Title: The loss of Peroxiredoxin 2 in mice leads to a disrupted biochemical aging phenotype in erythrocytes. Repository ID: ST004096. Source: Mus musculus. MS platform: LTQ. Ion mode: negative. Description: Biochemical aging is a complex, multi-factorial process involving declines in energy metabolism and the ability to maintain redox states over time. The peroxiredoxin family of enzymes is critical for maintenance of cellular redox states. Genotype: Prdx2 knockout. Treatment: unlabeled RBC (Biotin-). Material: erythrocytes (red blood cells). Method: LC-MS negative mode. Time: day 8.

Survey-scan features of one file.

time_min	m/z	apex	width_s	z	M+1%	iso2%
0.59	404.3	3.3e3	4	-	-	-
0.59	549.1	2.4e3	2	-	-	-
0.59	580.3	2.0e3	2	-	-	-
0.59	574.3	1.6e3	4	-	-	-
0.59	349.1	1.5e3	3	-	-	-
0.59	236.3	1.4e3	2	-	-	-
0.60	562.5	1.2e4	3	-	-	-
0.60	386.8	1.2e4	3	-	-	-
0.60	683.7	1.0e4	3	-	-	-
0.60	169.1	9.8e3	6	-	-	-
0.60	558.5	9.5e3	2	-	-	-
0.60	451.7	8.7e3	3	-	-	-
0.60	464.0	6.1e3	4	-	-	-
0.60	114.4	5.2e3	4	-	-	-
0.60	210.3	4.1e3	4	-	-	-
0.60	306.7	3.3e3	2	-	-	-
0.60	656.4	3.1e3	2	-	-	-
0.60	680.7	3.1e3	1	-	-	-
0.60	637.8	2.9e3	2	-	-	-
0.60	288.2	2.7e3	5	-	-	-
0.60	779.2	2.6e3	3	-	-	-
0.60	382.8	2.4e3	3	-	-	-
0.60	576.5	2.1e3	2	-	-	-
0.60	729.7	1.7e3	3	-	-	-
0.61	484.6	1.3e4	2	-	-	-
0.61	103.1	1.2e4	3	-	-	-
0.61	392.7	1.2e4	3	-	-	-
0.61	552.7	1.1e4	3	-	-	-
0.61	402.3	8.2e3	3	-	-	-
0.61	782.2	7.2e3	2	-	-	-
0.61	660.5	6.6e3	3	-	-	-
0.61	253.4	5.1e3	2	-	-	-
0.61	582.7	4.8e3	3	1	29	-
0.61	791.0	4.3e3	2	-	-	-
0.61	220.5	4.2e3	2	-	-	-
0.61	552.1	4.1e3	3	-	-	-
0.61	502.3	4.0e3	3	-	-	-
0.61	683.0	3.5e3	5	-	-	-
0.61	285.2	3.3e3	6	-	-	-
0.61	404.9	3.2e3	2	-	-	-
